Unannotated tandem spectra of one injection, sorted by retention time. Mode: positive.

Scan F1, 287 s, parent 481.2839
DOMINANT [70-100%]: 368.1956
MAJOR [30-70%]: 481.2830	254.1219
MINOR [10-30%]: 369.1990
TRACE [0-10%]: 461.1837	155.0439	405.1549	255.1227	70.0321	315.1708	423.1640	268.1360	462.1863	370.2014

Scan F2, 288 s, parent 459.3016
DOMINANT [70-100%]: 186.1294
MINOR [10-30%]: 187.1328	72.0472	200.1452	214.1265
TRACE [0-10%]: 368.2000	386.2120	132.0767	86.0656	129.0755	215.1270	148.9883

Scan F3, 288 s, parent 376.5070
DOMINANT [70-100%]: 255.2166
MAJOR [30-70%]: 320.2459	148.9885
MINOR [10-30%]: 256.2214	130.9764	223.0372
TRACE [0-10%]: 129.0760	112.9645	85.0720	131.9845	185.0539	358.1947	120.0509	211.1270

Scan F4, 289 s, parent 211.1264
DOMINANT [70-100%]: 154.0511	70.0316	98.0307	211.1260	138.1041
MAJOR [30-70%]: 183.1300	114.0638	86.0652
MINOR [10-30%]: 155.1323	166.0988	155.0571	127.0607
TRACE [0-10%]: 153.0453	99.0354

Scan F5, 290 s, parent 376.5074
DOMINANT [70-100%]: 255.2171
MINOR [10-30%]: 256.2208	374.3169
TRACE [0-10%]: 320.2437

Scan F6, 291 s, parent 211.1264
DOMINANT [70-100%]: 154.0511	98.0308	211.1261	138.1035	70.0309
MAJOR [30-70%]: 183.1288	114.0633	86.0652
MINOR [10-30%]: 153.0432	155.1310	155.0538	112.0003	130.9760	166.1022

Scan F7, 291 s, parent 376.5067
DOMINANT [70-100%]: 255.2166
MINOR [10-30%]: 256.2221	320.2435	374.3196
TRACE [0-10%]: 130.9758	148.9890	223.0321	112.9635

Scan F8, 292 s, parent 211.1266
DOMINANT [70-100%]: 154.0511	70.0313	98.0303	211.1253
MAJOR [30-70%]: 138.1035	183.1289	114.0646
MINOR [10-30%]: 86.0658	153.0416	72.0108	127.0589	155.0555	137.0435
TRACE [0-10%]: 155.1302

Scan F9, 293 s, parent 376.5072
DOMINANT [70-100%]: 255.2173
MINOR [10-30%]: 256.2201	374.3197
TRACE [0-10%]: 320.2471	223.0312	130.9772	148.9886

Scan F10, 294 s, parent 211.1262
DOMINANT [70-100%]: 154.0509	211.1264
MAJOR [30-70%]: 138.1027	98.0305	70.0314	183.1283	114.0641
MINOR [10-30%]: 86.0660	155.1312	153.0421	72.0109	166.0992	139.1076
TRACE [0-10%]: 112.0000

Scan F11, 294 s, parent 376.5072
DOMINANT [70-100%]: 255.2160
MAJOR [30-70%]: 130.9755
MINOR [10-30%]: 223.0305	318.2295	148.9882	320.2460	256.2214	167.0004
TRACE [0-10%]: 374.3239	86.0655	211.1279	331.9405	112.9664	300.1263

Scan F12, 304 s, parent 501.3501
DOMINANT [70-100%]: 102.0259
MAJOR [30-70%]: 240.2160	84.0131
MINOR [10-30%]: 197.1101	283.2496	342.2525	243.1201	132.0774
TRACE [0-10%]: 241.2207	258.2277	130.0237	205.1753	86.0669	343.2566

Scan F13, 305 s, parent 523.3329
DOMINANT [70-100%]: 410.2450	523.3339
MINOR [10-30%]: 411.2480	130.9742
TRACE [0-10%]: 392.2328	129.0771	167.0036	313.1703	364.2430	148.9931	150.9860	521.3416	343.2097

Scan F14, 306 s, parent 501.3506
DOMINANT [70-100%]: 102.0261
MAJOR [30-70%]: 84.0134	240.2160
MINOR [10-30%]: 342.2554	197.1089	132.0769
TRACE [0-10%]: 243.1204	223.1897	205.1788	86.0645	370.2547	419.1703	241.2174	84.0499

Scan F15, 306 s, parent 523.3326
DOMINANT [70-100%]: 410.2440	523.3325
MINOR [10-30%]: 130.9744	411.2479
TRACE [0-10%]: 86.0654	166.9989	364.2346	170.0203	392.2290	143.0600	127.0607	342.1982	70.0319	171.0568

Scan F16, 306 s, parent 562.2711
DOMINANT [70-100%]: 283.2511
MAJOR [30-70%]: 284.2512
MINOR [10-30%]: 129.0784
TRACE [0-10%]: 482.3036	155.0567	489.2104	285.2573	474.2328	187.0537	263.1205

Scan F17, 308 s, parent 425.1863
DOMINANT [70-100%]: 130.9764	148.9883	232.1171
MAJOR [30-70%]: 250.1288	167.0011	215.0899
MINOR [10-30%]: 233.1083	159.0214	98.9454	176.0476	425.1891	112.9646	331.9459	407.1743

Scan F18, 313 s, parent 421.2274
DOMINANT [70-100%]: 130.9760	148.9887
MAJOR [30-70%]: 419.1797	232.1171	167.0007	321.1319	250.1325
MINOR [10-30%]: 421.2270	211.1271	112.9619	118.9744	413.9709	177.0327	159.0209

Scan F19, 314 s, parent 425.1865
DOMINANT [70-100%]: 130.9756	232.1182	148.9885	250.1291
MAJOR [30-70%]: 215.0891	233.1083	167.0020
MINOR [10-30%]: 176.0521	197.0759	149.0383	159.0183	70.0311	162.0325	290.9153

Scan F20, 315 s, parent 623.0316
DOMINANT [70-100%]: 540.0034	623.0312
MAJOR [30-70%]: 477.9851	558.0150
MINOR [10-30%]: 475.9891	393.9637	455.9821	413.9701	415.9653	331.9431	351.9506
TRACE [0-10%]: 541.0071	289.9306	457.9764

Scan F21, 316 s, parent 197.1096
DOMINANT [70-100%]: 154.0495
MAJOR [30-70%]: 98.0310	124.0863	197.1095	70.0319	169.1113
MINOR [10-30%]: 153.0428	141.1143	72.0478
TRACE [0-10%]: 109.0522	112.0005	195.0901	170.1137	152.0810

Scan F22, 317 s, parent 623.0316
DOMINANT [70-100%]: 540.0034	623.0316
MAJOR [30-70%]: 477.9849	558.0147
MINOR [10-30%]: 475.9892	393.9627	455.9831	413.9696	415.9648	331.9433
TRACE [0-10%]: 541.0060	351.9510	289.9311	457.9786

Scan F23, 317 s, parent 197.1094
DOMINANT [70-100%]: 154.0514
MAJOR [30-70%]: 98.0302	124.0859	197.1087	70.0312
MINOR [10-30%]: 169.1129	153.0438	141.1145	72.0476	155.0541
TRACE [0-10%]: 100.0466	180.0835	98.9456	152.0823

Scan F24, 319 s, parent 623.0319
DOMINANT [70-100%]: 540.0038	623.0312
MAJOR [30-70%]: 477.9855	558.0150
MINOR [10-30%]: 393.9638	475.9893	455.9829	415.9662	413.9707	331.9440
TRACE [0-10%]: 351.9521	541.0058	289.9310	457.9786

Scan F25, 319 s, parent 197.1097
DOMINANT [70-100%]: 154.0504
MAJOR [30-70%]: 98.0307	124.0858	70.0316	197.1091
MINOR [10-30%]: 141.1149	169.1110	153.0425	72.0473	155.0574
TRACE [0-10%]: 111.9997	137.0475	100.0451	195.0932

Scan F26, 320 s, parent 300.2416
DOMINANT [70-100%]: 95.0562
MAJOR [30-70%]: 109.0734	76.0062	81.0384
MINOR [10-30%]: 123.0902	67.0195	137.1089	85.0700	71.0524	83.0536
TRACE [0-10%]: 79.0216	151.1246	136.9833	96.0580

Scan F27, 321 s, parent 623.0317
DOMINANT [70-100%]: 540.0044	623.0320
MAJOR [30-70%]: 477.9856	558.0161
MINOR [10-30%]: 393.9633	475.9888	455.9820	413.9711	415.9658	331.9443	541.0068
TRACE [0-10%]: 351.9497	457.9796	289.9314

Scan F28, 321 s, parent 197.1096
DOMINANT [70-100%]: 154.0508
MAJOR [30-70%]: 124.0852	98.0310	70.0315	197.1081
MINOR [10-30%]: 169.1122	72.0468	100.0468	153.0428	141.1143
TRACE [0-10%]: 155.0562	109.0591	195.0922	126.0548

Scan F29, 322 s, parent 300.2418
DOMINANT [70-100%]: 95.0559
MAJOR [30-70%]: 76.0070	109.0723	81.0385
MINOR [10-30%]: 123.0914	83.0541	85.0704	69.0369	67.0200
TRACE [0-10%]: 137.1098	71.0537	96.0575	97.0724	85.0338

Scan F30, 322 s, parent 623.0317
DOMINANT [70-100%]: 540.0043	623.0323
MAJOR [30-70%]: 477.9860	558.0150
MINOR [10-30%]: 393.9638	455.9826	475.9894	413.9696	415.9661	331.9432
TRACE [0-10%]: 541.0061	351.9507	457.9791	289.9299

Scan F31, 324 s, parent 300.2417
DOMINANT [70-100%]: 95.0553
MAJOR [30-70%]: 109.0729	76.0068	81.0377
MINOR [10-30%]: 85.0708	83.0543	96.0590	71.0523	123.0911	67.0211	69.0375	137.1088
TRACE [0-10%]: 130.9756	87.0237

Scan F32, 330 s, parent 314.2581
DOMINANT [70-100%]: 90.0247	95.0556
MAJOR [30-70%]: 81.0382
MINOR [10-30%]: 109.0722	85.0692	71.0516	83.0544	97.0710
TRACE [0-10%]: 67.0211	91.0253	123.0902	69.0380	96.0600	137.1049

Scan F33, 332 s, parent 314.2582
DOMINANT [70-100%]: 90.0249
MAJOR [30-70%]: 95.0547	109.0726	81.0367
MINOR [10-30%]: 123.0899	85.0705
TRACE [0-10%]: 71.0523	91.0259	130.9758	67.0201	84.0536	148.9886	151.1259	96.0596

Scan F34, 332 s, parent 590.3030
DOMINANT [70-100%]: 311.2838
MINOR [10-30%]: 312.2860
TRACE [0-10%]: 244.0678	547.2894	313.2892

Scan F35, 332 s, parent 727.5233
DOMINANT [70-100%]: 370.2501
MAJOR [30-70%]: 199.1619	227.1584	342.2535	483.3391
MINOR [10-30%]: 371.2550	86.0653	245.1690	102.0253	240.2156	484.3408	358.2610
TRACE [0-10%]: 228.1610	200.1638

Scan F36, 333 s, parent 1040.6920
DOMINANT [70-100%]: 455.3035
MAJOR [30-70%]: 568.3943	342.2166	699.4643	681.4794
MINOR [10-30%]: 227.1600	456.3061	700.4671	569.3942	682.4769	343.2207	586.3824	473.2962	199.1616

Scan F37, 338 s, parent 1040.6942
DOMINANT [70-100%]: 469.3218	455.2838	582.4105	356.2357
MAJOR [30-70%]: 685.4502	342.1955
MINOR [10-30%]: 470.3273	227.1578	583.4133	695.5045	459.2715	686.4541	199.1615	456.2813

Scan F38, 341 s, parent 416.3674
DOMINANT [70-100%]: 311.2827
MAJOR [30-70%]: 132.0766
MINOR [10-30%]: 312.2862	251.0335	416.3666
TRACE [0-10%]: 307.0972	114.0643	133.0798	150.0917	283.2530	297.2644	105.0411	119.0574	88.0439

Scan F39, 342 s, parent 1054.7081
DOMINANT [70-100%]: 469.3221	455.2816	582.4104	699.4677
MAJOR [30-70%]: 356.2356	695.4967
MINOR [10-30%]: 342.1934	583.4130	470.3250	700.4670	227.1590	685.4509	483.3391	456.2830

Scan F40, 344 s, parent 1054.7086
DOMINANT [70-100%]: 455.2814	483.3396	685.4509
MAJOR [30-70%]: 596.4257	370.2507	469.3234	699.4663	227.1585	356.2345	582.4100	342.1926	456.2843
MINOR [10-30%]: 686.4518	709.5107

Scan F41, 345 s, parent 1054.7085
DOMINANT [70-100%]: 455.2816	483.3388	685.4512	596.4267
MAJOR [30-70%]: 370.2511	469.3233	227.1585	342.1926	699.4647
MINOR [10-30%]: 709.5115	356.2336	686.4514	484.3435	456.2852

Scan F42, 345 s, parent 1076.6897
DOMINANT [70-100%]: 1076.6902
TRACE [0-10%]: 707.4336	846.5244	977.6213	455.2789	699.4671	847.5237	685.4462	708.4337	721.4390	832.5150	523.4659	1074.6581	963.6110

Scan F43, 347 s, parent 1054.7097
DOMINANT [70-100%]: 455.2822	483.3394	685.4510	370.2505	596.4250
MAJOR [30-70%]: 469.3230	342.1927	227.1591	709.5133
MINOR [10-30%]: 686.4520	356.2363	699.4673	484.3415	597.4305

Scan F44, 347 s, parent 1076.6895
DOMINANT [70-100%]: 1076.6904
TRACE [0-10%]: 707.4307	846.5214	1074.6748	455.2794	699.4711	227.1572	523.4708	847.5331	708.4299	836.4966	299.2548

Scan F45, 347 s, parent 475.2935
DOMINANT [70-100%]: 251.0323	307.0981
MAJOR [30-70%]: 363.1631
MINOR [10-30%]: 308.1022	252.0336	364.1644
TRACE [0-10%]: 420.2263	253.0388	225.0250	189.0656	419.2202

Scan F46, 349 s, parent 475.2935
DOMINANT [70-100%]: 307.0983	251.0322
MAJOR [30-70%]: 363.1636
MINOR [10-30%]: 308.1023	364.1673	252.0374
TRACE [0-10%]: 147.0957	269.0490

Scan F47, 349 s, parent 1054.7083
DOMINANT [70-100%]: 483.3408	596.4285	370.2518	455.2819	685.4494
MAJOR [30-70%]: 342.1909	686.4549	227.1570	484.3398	469.3224
MINOR [10-30%]: 597.4295	709.5178	86.0651	699.4684

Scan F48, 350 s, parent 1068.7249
DOMINANT [70-100%]: 483.3394	699.4657	455.2813	596.4262
MAJOR [30-70%]: 370.2510	709.5126	700.4688
MINOR [10-30%]: 597.4287	342.1932	484.3421	227.1591	473.2922	456.2845	586.3789

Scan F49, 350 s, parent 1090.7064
DOMINANT [70-100%]: 1090.7070
TRACE [0-10%]: 721.4509	846.5204	977.6243	847.5253	700.4722	699.4611	722.4491	483.3436	1088.6957	455.2816	596.4302	370.2527	978.6260

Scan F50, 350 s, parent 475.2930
DOMINANT [70-100%]: 251.0321	307.0982
MAJOR [30-70%]: 363.1641
MINOR [10-30%]: 308.1017	364.1678	252.0347
TRACE [0-10%]: 419.2326	325.1083

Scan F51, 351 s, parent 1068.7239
DOMINANT [70-100%]: 483.3393	699.4662	455.2816	596.4271	370.2510
MAJOR [30-70%]: 700.4691	709.5126	227.1592
MINOR [10-30%]: 342.1927	484.3420	597.4298	473.2931	456.2845	371.2545

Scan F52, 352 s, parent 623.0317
DOMINANT [70-100%]: 540.0033	623.0314
MAJOR [30-70%]: 477.9849	558.0155
MINOR [10-30%]: 475.9899	393.9643	455.9818	413.9692	415.9673	331.9431	541.0053
TRACE [0-10%]: 351.9513	289.9303	457.9778

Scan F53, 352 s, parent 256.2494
DOMINANT [70-100%]: 256.2488
MINOR [10-30%]: 102.0629
TRACE [0-10%]: 88.0443	116.0771	130.0959	200.1833	158.1324	172.1485	100.0469	74.0273	144.1147	186.1623	114.0655

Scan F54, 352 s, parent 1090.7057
DOMINANT [70-100%]: 1090.7051
TRACE [0-10%]: 721.4445	846.5188	977.6147	1088.6801	722.4542	847.5326	483.3367	978.6314	455.2859	622.0294	370.2481	597.4231	342.1949

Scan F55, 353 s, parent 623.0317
DOMINANT [70-100%]: 540.0035	623.0312
MAJOR [30-70%]: 477.9854	558.0149
MINOR [10-30%]: 393.9638	455.9826	475.9888	413.9698	415.9663	331.9437	351.9510
TRACE [0-10%]: 541.0058	289.9310	457.9785

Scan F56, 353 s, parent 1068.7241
DOMINANT [70-100%]: 483.3396	699.4668	455.2820	596.4263	370.2515
MAJOR [30-70%]: 709.5118	700.4712	484.3430	342.1934
MINOR [10-30%]: 227.1588	597.4303	473.2924	371.2539	456.2834

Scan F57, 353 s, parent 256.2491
DOMINANT [70-100%]: 256.2491
MINOR [10-30%]: 102.0620	88.0453
TRACE [0-10%]: 128.0806	116.0807	130.9765	183.0390

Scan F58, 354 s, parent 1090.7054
DOMINANT [70-100%]: 1090.7070
TRACE [0-10%]: 1088.6904	721.4452	722.4550	846.5181	847.5359	977.6263	850.4968	700.4805	622.0272	699.4672	455.2798	1028.6366	851.4872

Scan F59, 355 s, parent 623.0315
DOMINANT [70-100%]: 540.0037	623.0313
MAJOR [30-70%]: 477.9850	558.0151
MINOR [10-30%]: 475.9893	393.9633	455.9830	413.9702	331.9437	415.9669
TRACE [0-10%]: 351.9512	541.0067	289.9311	457.9791

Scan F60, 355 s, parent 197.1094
DOMINANT [70-100%]: 154.0516
MAJOR [30-70%]: 70.0317	98.0316	124.0876
MINOR [10-30%]: 197.1074	169.1129	141.1150
TRACE [0-10%]: 72.0470	153.0448	111.9994	195.0900	100.0457	155.0562	152.0815

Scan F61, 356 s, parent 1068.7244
DOMINANT [70-100%]: 483.3396	455.2806	699.4667	596.4297
MAJOR [30-70%]: 370.2504	342.1934	700.4692	709.5126	227.1581
MINOR [10-30%]: 597.4308	484.3437	456.2846	586.3786	473.2928

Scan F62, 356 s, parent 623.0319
DOMINANT [70-100%]: 540.0037	623.0309
MAJOR [30-70%]: 477.9852	558.0148
MINOR [10-30%]: 393.9633	475.9900	455.9826	413.9708	415.9667	331.9445
TRACE [0-10%]: 351.9506	541.0080	289.9308	457.9790

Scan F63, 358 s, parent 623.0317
DOMINANT [70-100%]: 540.0036	623.0316
MAJOR [30-70%]: 477.9858	558.0161
MINOR [10-30%]: 455.9835	393.9642	475.9898	413.9716	331.9438	415.9657
TRACE [0-10%]: 351.9511	541.0072	457.9775	289.9303

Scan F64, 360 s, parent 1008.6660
DOMINANT [70-100%]: 1008.6652	685.4502
MAJOR [30-70%]: 455.2826	699.4681	342.1927
MINOR [10-30%]: 554.3770	227.1590	686.4547	895.5801	568.3756	199.1608	324.2055	441.2867	700.4694

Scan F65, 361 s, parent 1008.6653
DOMINANT [70-100%]: 1008.6644	685.4509	455.2842
MAJOR [30-70%]: 342.1934	227.1587	699.4666	686.4529	554.3771
MINOR [10-30%]: 324.2057	568.3832	895.5810	441.2903	199.1624	229.1014

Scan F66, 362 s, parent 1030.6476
DOMINANT [70-100%]: 1030.6481

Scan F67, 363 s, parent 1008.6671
DOMINANT [70-100%]: 1008.6647	685.4482	455.2838
MAJOR [30-70%]: 342.1925	686.4526
MINOR [10-30%]: 699.4671	324.2068	227.1607	568.3873	86.0646	554.3819	441.2921	895.5779	229.1026

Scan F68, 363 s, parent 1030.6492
DOMINANT [70-100%]: 1030.6481
TRACE [0-10%]: 800.4811	455.2666

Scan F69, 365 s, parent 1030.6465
DOMINANT [70-100%]: 1030.6482
TRACE [0-10%]: 1030.5522

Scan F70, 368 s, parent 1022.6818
DOMINANT [70-100%]: 699.4666	1022.6816	455.2856
MAJOR [30-70%]: 342.1950	568.3883	700.4694	227.1587
MINOR [10-30%]: 324.2064	437.2945	681.4739	909.5962	199.1623	550.3804	456.2882

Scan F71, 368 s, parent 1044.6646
DOMINANT [70-100%]: 1044.6631
TRACE [0-10%]: 721.4561

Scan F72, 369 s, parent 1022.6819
DOMINANT [70-100%]: 699.4661	1022.6809	455.2860
MAJOR [30-70%]: 568.3889	342.1937	700.4686	227.1594
MINOR [10-30%]: 324.2066	437.2929	681.4745	909.5959	199.1623	86.0655	456.2887

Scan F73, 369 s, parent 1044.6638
DOMINANT [70-100%]: 1044.6643
TRACE [0-10%]: 800.4764	721.4396

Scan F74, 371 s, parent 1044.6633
DOMINANT [70-100%]: 1044.6635

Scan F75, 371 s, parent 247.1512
DOMINANT [70-100%]: 124.0611
MINOR [10-30%]: 120.0529	148.0647	154.0512
TRACE [0-10%]: 98.0297	107.0320	172.0913

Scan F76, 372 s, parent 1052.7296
DOMINANT [70-100%]: 467.3433	455.2815	699.4679	580.4278
MAJOR [30-70%]: 354.2567	227.1595	700.4680	1044.6674
MINOR [10-30%]: 342.1919	581.4338	199.1613	468.3453	456.2864	693.5207

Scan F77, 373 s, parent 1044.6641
DOMINANT [70-100%]: 1044.6637
TRACE [0-10%]: 707.4409	814.4971

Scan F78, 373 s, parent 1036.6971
DOMINANT [70-100%]: 699.4673	1036.6976
MAJOR [30-70%]: 455.2802	700.4693
MINOR [10-30%]: 342.1927	469.3223	227.1591	582.4116	338.2218	923.6097	451.3120	568.3669	456.2847	356.2341

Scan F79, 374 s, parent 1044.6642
DOMINANT [70-100%]: 1044.6638
TRACE [0-10%]: 814.5048	707.4299

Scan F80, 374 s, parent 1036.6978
DOMINANT [70-100%]: 699.4655	1036.6987
MAJOR [30-70%]: 455.2818	700.4717	582.4112	469.3236	227.1585	342.1919
MINOR [10-30%]: 568.3680	451.3105	338.2234	923.6154	356.2332	473.2932

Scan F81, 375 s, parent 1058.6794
DOMINANT [70-100%]: 1058.6777
TRACE [0-10%]: 227.1609	457.2873	1044.6674	473.2396	581.4393	1045.6724	455.2923	701.4609	1055.6592

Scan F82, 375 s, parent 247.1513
DOMINANT [70-100%]: 124.0610
MAJOR [30-70%]: 120.0539	148.0636
MINOR [10-30%]: 154.0508	165.0936
TRACE [0-10%]: 98.0308	107.0318	125.0640	70.0317	181.0746	153.0434	91.0228

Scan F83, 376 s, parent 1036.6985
DOMINANT [70-100%]: 699.4666	1036.6984
MAJOR [30-70%]: 455.2816	582.4097	700.4706	342.1927
MINOR [10-30%]: 469.3235	227.1596	451.3114	338.2227	923.6093	568.3694	695.4961	356.2339

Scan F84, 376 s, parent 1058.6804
DOMINANT [70-100%]: 1058.6793
TRACE [0-10%]: 1058.8446

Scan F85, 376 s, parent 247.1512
DOMINANT [70-100%]: 124.0614
MINOR [10-30%]: 148.0622	120.0545	154.0517
TRACE [0-10%]: 98.0310	107.0308	153.0415	125.0599	165.0935

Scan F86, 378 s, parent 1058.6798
DOMINANT [70-100%]: 1058.6796
TRACE [0-10%]: 721.4487

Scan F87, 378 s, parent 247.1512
DOMINANT [70-100%]: 124.0611
MINOR [10-30%]: 148.0637	120.0547	154.0502
TRACE [0-10%]: 165.0900	217.1147	83.0288	125.0601

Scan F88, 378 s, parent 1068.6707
DOMINANT [70-100%]: 1058.6810	717.4222
MAJOR [30-70%]: 1068.6649	1059.6831	473.2417	455.2807	699.4660	594.4476	227.1600	596.4311	86.0649
MINOR [10-30%]: 360.1501	483.3376	718.4252

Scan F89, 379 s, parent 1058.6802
DOMINANT [70-100%]: 1058.6796

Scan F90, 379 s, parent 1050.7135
DOMINANT [70-100%]: 699.4676	1050.7129
MAJOR [30-70%]: 455.2820	700.4689	342.1935	596.4263
MINOR [10-30%]: 483.3387	352.2396	227.1596	465.3283	937.6270	568.3685	709.5146	578.4152

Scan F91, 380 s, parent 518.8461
DOMINANT [70-100%]: 86.0652	227.1582	342.1921	199.1613
MAJOR [30-70%]: 229.1029	201.1038	455.2814
MINOR [10-30%]: 102.0265	209.1728	352.2400	130.0249	370.2506	338.2223	356.2353

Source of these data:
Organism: Bacillus sp.
MS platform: impact HD
This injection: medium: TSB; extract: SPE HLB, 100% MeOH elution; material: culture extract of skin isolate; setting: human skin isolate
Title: Human Skin Microbiome Isolates
Keywords: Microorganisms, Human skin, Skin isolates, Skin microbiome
